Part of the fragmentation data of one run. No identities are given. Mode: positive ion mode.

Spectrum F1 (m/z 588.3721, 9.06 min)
237.001;100
209.007;51
255.012;43
190.996;19
165.017;8
238.005;7
210.009;5
256.016;5
192.003;4
239.005;4
227.022;3
225.002;3
586.433;3
243.013;3
311.073;3
203.175;2
228.023;2
197.007;2
273.030;2
585.421;2
153.021;2
157.014;2

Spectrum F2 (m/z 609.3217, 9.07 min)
327.224;100
609.322;93
479.253;41
395.362;34
553.260;32
497.197;25
133.099;17
507.251;16
607.450;16
480.258;16
328.229;15
413.378;15
337.101;12
329.240;12
177.113;12
325.203;11
606.440;10
269.240;9
396.365;9
309.271;9
147.080;8
275.058;8

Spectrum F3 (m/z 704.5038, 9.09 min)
184.073;100
365.137;99
687.477;39
377.326;30
425.144;29
701.436;22
369.080;17
702.447;17
339.284;15
688.485;13
351.068;13
481.201;12
337.108;10
540.463;10
679.456;10
447.290;9
367.065;8
700.460;7
571.403;7
371.214;7
372.290;7
615.399;7

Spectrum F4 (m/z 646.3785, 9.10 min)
643.388;100
644.390;42
267.010;30
643.477;30
337.099;25
285.026;18
365.137;16
313.020;14
264.996;14
644.474;13
310.997;11
249.000;10
314.019;10
367.070;7
341.089;6
295.078;6
333.139;5
366.136;5
292.990;5
351.180;5
81.032;5
337.273;5

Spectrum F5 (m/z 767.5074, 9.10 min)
767.502;100
337.103;46
184.077;18
177.117;17
125.095;16
765.530;15
455.344;15
365.129;14
143.107;12
450.228;10
147.079;10
764.510;10
366.135;10
765.437;10
123.115;10
255.111;10
647.415;9
203.106;9
764.838;8
140.077;8
263.032;8
121.135;8

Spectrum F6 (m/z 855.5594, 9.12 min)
855.551;100
853.526;20
853.485;17
852.446;16
133.087;14
429.330;12
184.075;11
283.262;10
545.336;10
529.345;9
365.136;8
201.150;8
449.321;8
335.210;8
513.345;8
153.129;8
165.096;8
155.108;8
223.172;8
177.162;8
567.335;8
450.330;7

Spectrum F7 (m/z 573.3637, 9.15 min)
257.027;100
239.018;38
211.024;24
165.015;23
571.397;18
365.136;15
337.100;15
183.026;13
258.039;11
133.095;9
125.098;7
357.236;7
425.319;6
181.124;6
297.211;6
167.033;6
295.228;6
247.169;6
139.043;6
193.022;6
227.143;6
109.026;5

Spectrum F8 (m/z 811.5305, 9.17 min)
184.072;100
811.529;58
337.103;26
499.378;18
365.133;13
208.000;11
497.355;11
809.593;11
283.255;9
628.533;9
185.077;8
595.338;7
315.100;7
223.150;6
809.496;6
366.148;6
495.351;6
233.151;6
367.110;6
467.297;6
196.212;6
808.544;6

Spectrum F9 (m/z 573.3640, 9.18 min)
257.029;100
183.029;32
239.017;26
171.027;25
211.023;22
275.040;17
571.408;9
258.037;9
227.100;8
165.024;7
337.105;6
172.033;6
199.032;6
229.032;6
243.012;5
133.100;5
401.257;5
185.041;5
338.107;5
194.014;5
262.160;5
167.039;5

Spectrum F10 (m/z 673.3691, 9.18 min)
673.370;100
407.203;39
408.206;11
617.302;10
671.475;7
100.110;5
184.074;4
293.032;4
487.169;4
365.137;4
321.134;3
431.099;3
499.239;3
279.120;3
543.239;3
189.154;3
163.068;3
443.188;3
618.303;3
217.192;3
215.174;3
179.086;3

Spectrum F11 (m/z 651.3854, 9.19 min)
337.103;100
278.991;62
207.004;21
296.997;14
250.995;13
338.106;8
649.439;7
232.980;6
353.063;6
339.109;5
147.116;4
328.322;4
648.428;4
279.999;4
649.356;4
649.489;4
233.982;3
263.067;3
424.328;3
409.131;3
261.046;3
359.224;3

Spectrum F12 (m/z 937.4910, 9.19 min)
595.347;100
596.353;24
597.348;14
193.127;10
365.138;10
593.328;10
937.492;8
483.384;6
177.113;6
276.240;6
513.367;6
207.130;6
934.569;6
328.266;5
598.365;5
139.108;5
481.356;5
127.150;5
556.350;5
125.003;5
935.605;5
921.621;5

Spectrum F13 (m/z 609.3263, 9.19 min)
607.346;100
609.322;41
553.253;26
607.479;21
551.283;17
131.088;17
183.107;15
320.266;14
365.132;12
497.195;12
563.407;11
441.135;10
552.321;10
335.290;9
265.254;9
397.367;9
176.151;9
149.062;8
119.085;8
309.282;8
167.149;8
423.337;8

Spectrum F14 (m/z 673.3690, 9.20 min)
673.367;100
407.204;47
279.121;26
617.317;12
408.201;11
251.131;9
499.245;9
543.236;7
671.384;7
333.134;6
671.497;6
353.191;6
599.282;6
671.449;6
397.313;5
544.236;5
87.046;5
487.167;5
319.106;4
405.190;4
562.236;4
337.100;4

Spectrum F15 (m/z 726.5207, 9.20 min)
175.133;100
233.173;60
723.476;59
447.293;49
186.122;44
291.211;41
724.530;39
724.486;35
723.389;31
723.534;27
365.134;27
313.196;26
331.226;25
505.334;25
429.278;25
320.238;23
204.157;21
389.250;21
487.319;21
215.153;21
679.467;21
553.432;19

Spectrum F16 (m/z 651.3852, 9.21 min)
337.103;100
278.990;65
338.109;22
232.983;17
207.002;11
297.002;10
353.062;10
335.054;10
250.996;7
260.981;7
409.127;6
649.476;6
279.997;5
465.188;5
339.106;4
337.059;4
263.055;3
648.435;3
281.003;3
89.060;3
217.087;3
307.053;3

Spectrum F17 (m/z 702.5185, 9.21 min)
542.438;100
540.461;86
184.071;68
543.448;46
699.450;28
541.462;23
702.510;21
700.442;20
175.133;18
425.144;15
233.174;13
117.089;10
157.122;10
349.054;10
555.275;9
524.438;9
687.487;9
365.138;9
377.323;8
533.389;8
319.188;8
185.077;8

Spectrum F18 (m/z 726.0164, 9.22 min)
175.134;100
233.173;87
291.214;71
117.089;58
724.474;56
723.470;48
447.295;45
186.123;43
215.143;37
157.122;30
723.374;27
505.329;25
679.446;20
726.024;20
563.382;19
244.170;19
313.206;18
251.185;17
133.083;17
465.340;16
543.440;16
234.179;16

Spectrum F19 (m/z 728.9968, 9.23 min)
728.998;100
389.250;44
175.131;43
679.456;37
726.562;36
117.089;32
727.481;32
215.141;32
726.504;30
505.334;30
339.284;23
273.187;22
291.213;22
725.558;22
157.123;21
447.294;21
563.374;20
302.201;20
371.225;18
621.409;18
313.195;18
233.174;16

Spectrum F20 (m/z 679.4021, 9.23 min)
679.401;100
365.135;85
337.103;52
366.138;20
338.105;9
623.335;9
309.279;8
133.101;6
677.397;6
677.453;5
243.098;5
633.470;4
505.351;4
233.024;4
109.103;4
271.264;4
549.272;4
676.484;4
268.169;3
257.098;3
251.138;3
315.220;3

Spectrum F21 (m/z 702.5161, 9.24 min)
542.439;100
540.455;98
184.072;98
541.468;30
175.134;29
543.448;26
522.449;25
365.130;23
699.430;20
687.468;19
117.090;18
524.430;17
700.454;14
699.533;14
699.485;13
337.097;13
369.073;12
339.288;12
700.497;12
699.370;11
447.287;11
184.106;10

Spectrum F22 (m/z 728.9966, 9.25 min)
728.995;100
175.131;48
726.465;29
505.332;28
233.171;27
679.458;24
726.548;24
389.247;24
726.006;23
727.485;22
215.145;20
291.217;19
553.422;19
447.286;19
234.177;18
244.166;18
117.090;17
339.289;17
621.412;17
563.373;16
273.182;16
331.207;15

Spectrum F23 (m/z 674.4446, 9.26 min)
305.065;100
323.074;74
407.205;47
379.140;33
277.068;30
435.199;25
184.073;21
509.273;20
324.076;20
351.144;20
279.119;19
365.134;18
337.101;17
512.423;16
617.307;15
380.135;15
205.083;14
408.199;13
397.147;13
306.067;13
672.440;12
293.071;11

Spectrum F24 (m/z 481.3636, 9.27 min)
481.364;100
223.129;25
479.363;11
337.094;10
107.089;7
195.118;7
243.073;7
249.185;7
219.145;7
225.038;7
272.238;7
177.107;6
95.084;6
137.100;6
413.308;6
300.153;6
381.279;5
149.132;5
323.251;5
173.127;5
189.157;5
365.140;5

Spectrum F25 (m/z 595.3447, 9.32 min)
595.344;100
539.280;12
199.130;5
540.292;4
593.436;3
466.210;3
184.891;3
239.023;3
257.026;3
309.279;3
161.131;2
297.186;2
541.282;2
593.510;2
149.056;2
201.141;2
258.036;2
195.121;2
183.143;2
200.131;2
593.389;2
140.113;2

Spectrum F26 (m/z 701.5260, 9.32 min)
540.465;100
184.072;88
699.448;30
339.285;26
233.169;23
389.248;20
337.278;20
115.077;20
175.138;18
542.452;17
377.333;16
117.090;15
351.225;15
541.461;14
699.513;14
292.198;14
99.077;13
133.085;12
261.717;12
313.699;12
679.450;12
328.747;12

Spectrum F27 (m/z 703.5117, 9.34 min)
540.460;100
184.074;52
701.443;39
233.172;32
541.466;32
365.134;24
291.219;23
701.365;21
115.076;20
701.517;20
467.814;19
175.137;19
447.290;19
522.442;17
117.090;17
563.381;16
487.331;15
377.320;15
99.077;15
389.254;15
700.444;15
195.131;14

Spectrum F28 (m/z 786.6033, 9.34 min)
184.072;100
311.292;36
185.072;9
605.555;8
782.581;8
337.097;6
508.381;5
445.221;5
221.134;5
133.086;5
149.059;5
177.112;4
427.364;4
270.213;4
784.576;4
262.247;4
265.252;4
529.379;4
749.504;4
603.529;4
391.347;4
296.153;3

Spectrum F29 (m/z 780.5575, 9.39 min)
780.557;100
184.074;46
778.416;32
215.131;28
777.408;22
309.281;19
778.577;17
283.261;14
724.483;13
585.406;13
599.500;13
778.636;13
723.496;12
778.521;11
337.105;11
186.121;10
146.979;10
310.279;9
363.283;9
189.165;9
422.375;9
155.065;9

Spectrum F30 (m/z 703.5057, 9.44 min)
703.500;100
367.064;74
701.446;61
423.129;53
701.362;48
157.124;45
184.070;44
175.131;44
233.174;43
339.290;36
701.504;36
349.057;32
424.128;32
117.092;27
365.133;25
505.342;22
321.059;22
291.210;21
585.406;21
621.426;20
407.302;19
535.250;18

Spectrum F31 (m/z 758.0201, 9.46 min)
184.072;100
758.016;91
755.543;31
117.090;23
447.290;23
291.217;22
175.134;21
560.500;21
505.333;18
755.039;17
722.556;16
244.165;15
679.458;15
429.286;15
233.177;14
186.122;13
542.492;12
215.163;12
561.505;12
157.119;12
756.044;11
578.516;11

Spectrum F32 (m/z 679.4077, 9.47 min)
365.130;100
679.401;81
677.392;46
337.104;41
677.449;17
623.327;15
547.408;12
409.238;10
337.070;10
338.103;10
339.067;10
97.105;9
133.106;9
369.228;9
453.301;9
327.192;9
231.067;8
348.221;8
367.057;8
662.594;8
163.109;8
365.287;8

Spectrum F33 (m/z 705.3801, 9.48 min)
705.379;100
184.071;26
361.160;20
389.251;13
447.199;12
703.538;11
365.139;10
703.492;8
476.239;8
631.305;6
362.170;6
650.316;6
351.072;6
563.360;6
649.333;5
95.086;5
350.055;5
86.100;4
701.511;4
339.277;4
402.173;4
117.088;4

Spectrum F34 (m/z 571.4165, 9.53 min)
571.415;100
569.440;14
517.392;8
201.118;7
217.107;7
172.096;7
221.228;6
133.105;6
191.105;6
485.301;6
569.091;6
443.210;6
555.456;6
212.153;6
175.149;5
141.090;5
371.344;5
554.395;5
363.234;5
153.128;5
273.255;5
373.259;5

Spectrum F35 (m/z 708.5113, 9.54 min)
365.136;100
705.386;51
184.072;48
706.482;43
233.173;41
706.808;36
319.224;35
706.162;26
117.093;26
377.325;21
337.105;21
585.398;21
397.348;20
706.552;20
410.263;20
203.135;19
493.271;19
243.155;18
390.259;18
385.248;18
158.120;17
159.136;17

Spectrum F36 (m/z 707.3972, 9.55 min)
707.396;100
651.336;14
365.133;11
577.258;6
184.074;6
652.338;5
705.372;4
366.135;4
705.461;3
579.255;2
605.319;2
704.491;2
505.321;2
703.470;2
578.261;2
607.344;2
565.528;2
595.275;2
314.016;2
703.534;2
663.456;2
118.095;2

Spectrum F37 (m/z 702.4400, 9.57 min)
295.008;100
313.018;87
369.081;30
249.003;24
267.014;19
223.024;17
425.141;14
314.021;13
276.999;12
296.011;12
351.064;9
184.073;9
315.024;9
323.079;7
702.449;7
699.492;6
278.003;6
177.020;6
117.090;6
175.130;5
99.082;5
224.022;4

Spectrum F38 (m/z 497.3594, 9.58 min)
331.225;100
80.948;82
95.088;60
189.092;56
95.053;55
495.365;54
205.091;53
165.132;52
413.351;51
126.097;51
145.103;50
141.057;49
165.022;47
301.178;47
453.388;45
147.115;45
201.124;45
149.061;44
179.098;43
140.105;43
128.116;41
288.246;40

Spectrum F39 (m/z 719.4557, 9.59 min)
423.203;100
667.334;67
311.000;56
283.012;55
237.003;46
621.322;45
264.999;40
293.065;40
337.105;39
367.133;38
525.267;36
717.438;36
469.200;31
717.492;31
321.063;30
368.141;30
397.228;27
184.076;26
239.017;26
292.992;26
301.022;26
161.132;25

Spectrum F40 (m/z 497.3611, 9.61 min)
497.364;100
399.293;20
495.347;19
345.239;13
331.219;12
343.234;10
111.081;10
133.099;10
365.311;9
117.074;8
378.311;8
263.174;8
134.100;7
126.062;7
260.951;7
308.184;7
193.128;7
494.563;7
398.223;7
159.119;7
297.202;6
151.079;6

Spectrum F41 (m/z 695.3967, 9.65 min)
695.396;100
189.111;33
693.451;29
227.126;29
693.385;23
491.366;19
593.341;17
693.512;16
621.331;16
399.231;13
507.360;13
661.458;11
249.129;11
679.487;11
125.097;11
521.265;11
345.143;11
640.323;10
228.129;10
447.191;10
447.290;9
175.121;9

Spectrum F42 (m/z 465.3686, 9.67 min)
465.371;100
355.283;21
311.251;11
377.214;10
463.291;9
221.224;9
312.306;8
184.115;8
159.080;8
187.150;8
280.220;7
161.132;7
329.239;7
307.149;6
281.233;6
124.122;5
422.301;5
219.015;5
189.121;5

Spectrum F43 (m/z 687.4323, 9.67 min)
297.023;100
315.036;48
687.422;18
313.019;17
225.039;14
301.021;14
251.013;12
371.096;12
279.014;11
298.025;11
207.029;11
211.026;11
223.023;10
685.513;10
316.038;10
261.105;9
295.004;9
249.001;9
283.005;8
227.126;7
296.005;7
229.031;7

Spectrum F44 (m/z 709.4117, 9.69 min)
709.412;100
707.397;30
653.347;9
651.341;6
579.273;4
654.355;4
365.135;4
297.024;3
607.344;2
597.284;2
577.271;2
298.028;2
315.033;2
652.339;2
299.027;1
580.278;1
317.040;1
635.336;1
595.277;1
655.354;1
633.323;1
316.040;1

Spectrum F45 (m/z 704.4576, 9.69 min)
315.034;100
297.024;100
371.095;30
295.007;20
313.020;19
225.038;18
427.159;17
298.027;17
316.037;15
249.003;11
701.453;11
267.015;10
651.334;10
251.019;10
365.135;9
483.221;9
223.023;8
333.046;7
269.029;7
702.458;6
369.082;6
425.145;5

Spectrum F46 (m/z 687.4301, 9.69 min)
297.025;100
315.034;72
225.040;14
298.027;13
316.038;11
371.098;11
313.019;11
251.017;9
249.016;8
687.424;8
301.018;8
295.010;8
269.027;7
283.003;6
427.156;6
223.025;6
685.516;5
179.034;5
207.023;5
227.131;5
229.030;5
357.081;5

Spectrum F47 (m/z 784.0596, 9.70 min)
233.172;100
175.133;90
184.074;63
117.092;49
291.215;46
784.054;44
407.297;35
186.125;33
447.296;25
781.580;24
737.504;24
782.091;23
465.343;23
505.330;21
621.422;21
349.257;20
215.153;18
244.161;18
781.537;16
273.191;16
157.123;16
563.374;15

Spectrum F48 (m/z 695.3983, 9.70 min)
695.405;100
693.465;37
184.075;21
692.482;19
177.110;18
399.225;17
563.382;14
97.066;14
325.197;14
117.103;14
401.228;13
593.329;13
693.530;13
400.233;12
661.468;12
227.127;11
279.162;11
297.169;11
507.368;10
693.415;10
237.159;10
248.219;10

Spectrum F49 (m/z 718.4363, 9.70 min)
423.201;100
323.150;51
239.092;37
367.138;25
497.273;24
397.219;24
424.205;21
293.066;18
255.012;14
295.155;14
311.002;13
311.077;13
525.270;13
349.131;9
237.007;8
267.088;7
184.078;7
339.064;7
283.011;7
526.280;7
425.199;6
395.128;6

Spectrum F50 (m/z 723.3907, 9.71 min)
723.392;100
667.329;21
337.102;16
668.331;9
611.268;9
721.413;5
599.423;2
721.487;2
287.028;2
413.275;2
333.033;2
669.328;2
184.074;2
555.181;2
521.265;1
612.257;1
334.031;1
239.092;1
184.035;1
294.063;1
481.141;1
593.270;1

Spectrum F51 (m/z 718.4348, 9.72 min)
423.200;100
323.148;47
367.139;27
424.205;27
311.072;26
325.198;23
295.154;23
497.275;22
239.090;19
349.125;19
237.000;17
293.060;16
267.085;15
397.222;14
255.015;14
525.270;14
715.477;12
398.222;10
716.502;10
389.095;9
285.088;9
498.272;8

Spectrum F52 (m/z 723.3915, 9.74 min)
723.393;100
337.104;34
413.272;13
667.333;11
721.413;8
721.500;7
184.078;6
621.318;6
668.339;4
721.554;4
527.276;4
333.038;4
283.255;3
593.264;3
593.328;3
519.239;3
720.399;3
125.100;3
268.152;3
201.095;3
361.268;3
429.273;3

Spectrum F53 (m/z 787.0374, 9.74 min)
787.039;100
393.297;76
413.266;38
447.291;36
389.250;36
784.564;35
233.172;35
621.414;35
117.092;31
505.335;30
563.374;26
175.131;26
785.062;25
215.144;24
394.296;24
157.122;23
506.337;21
679.461;21
414.266;19
244.167;18
186.120;17
784.085;15

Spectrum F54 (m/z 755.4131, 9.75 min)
365.136;100
366.138;36
753.494;8
753.542;6
389.174;5
239.144;4
87.044;4
379.158;4
176.111;4
576.576;4
367.138;4
93.069;3
273.235;3
203.143;3
215.131;3
436.220;3
168.148;3
175.073;3
159.122;3
445.290;3
176.153;3
337.106;3

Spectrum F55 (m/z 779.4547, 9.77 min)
779.453;100
233.175;37
175.132;36
117.091;34
157.121;22
389.254;18
425.319;15
563.375;14
447.294;13
215.160;12
505.322;11
407.306;11
291.221;10
500.383;9
115.075;9
184.073;8
621.416;7
273.204;7
777.452;7
367.262;7
614.433;6
159.134;6

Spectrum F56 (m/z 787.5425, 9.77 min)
787.544;100
184.073;54
505.336;46
186.124;42
233.174;40
563.373;39
785.061;36
389.247;36
175.129;33
785.539;33
784.066;33
621.417;30
215.143;27
679.460;26
157.118;25
390.266;25
291.217;24
157.103;22
448.294;21
737.493;21
447.287;21
244.167;20

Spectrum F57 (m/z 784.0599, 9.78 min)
233.173;100
175.132;89
117.090;88
186.124;67
157.121;54
291.217;52
447.290;47
505.337;47
215.144;40
389.247;38
273.186;34
115.077;32
737.499;32
349.257;30
679.454;30
244.164;28
563.375;27
621.408;27
407.296;26
302.205;24
465.341;23
781.586;22

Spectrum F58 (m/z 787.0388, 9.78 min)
787.032;100
447.292;31
186.124;25
505.331;25
233.175;21
175.132;21
563.373;19
784.559;17
621.417;17
184.074;16
117.090;15
679.467;14
389.248;13
244.165;13
273.189;13
291.215;12
215.141;12
302.207;12
784.068;11
448.298;11
302.709;11
157.122;10

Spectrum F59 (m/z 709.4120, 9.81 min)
709.414;100
365.132;22
707.398;9
707.493;8
653.337;7
654.367;6
579.276;5
366.135;5
315.031;5
706.486;5
133.087;4
706.826;3
599.429;3
503.189;3
181.170;3
184.068;3
337.105;3
393.303;3
641.416;3
336.183;2
597.297;2
300.257;2

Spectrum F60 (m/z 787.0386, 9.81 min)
787.040;100
785.529;39
447.292;39
157.121;26
784.567;22
389.251;21
184.073;20
563.383;20
621.419;20
244.164;19
505.340;19
233.174;18
784.064;18
175.133;17
291.214;17
186.123;17
679.458;15
302.209;15
215.145;15
117.093;14
448.292;12
737.496;11

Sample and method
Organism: Homo sapiens
Acquired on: maXis
Study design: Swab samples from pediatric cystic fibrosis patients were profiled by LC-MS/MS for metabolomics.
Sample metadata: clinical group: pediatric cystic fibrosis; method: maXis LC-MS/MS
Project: Pediatric CF samples
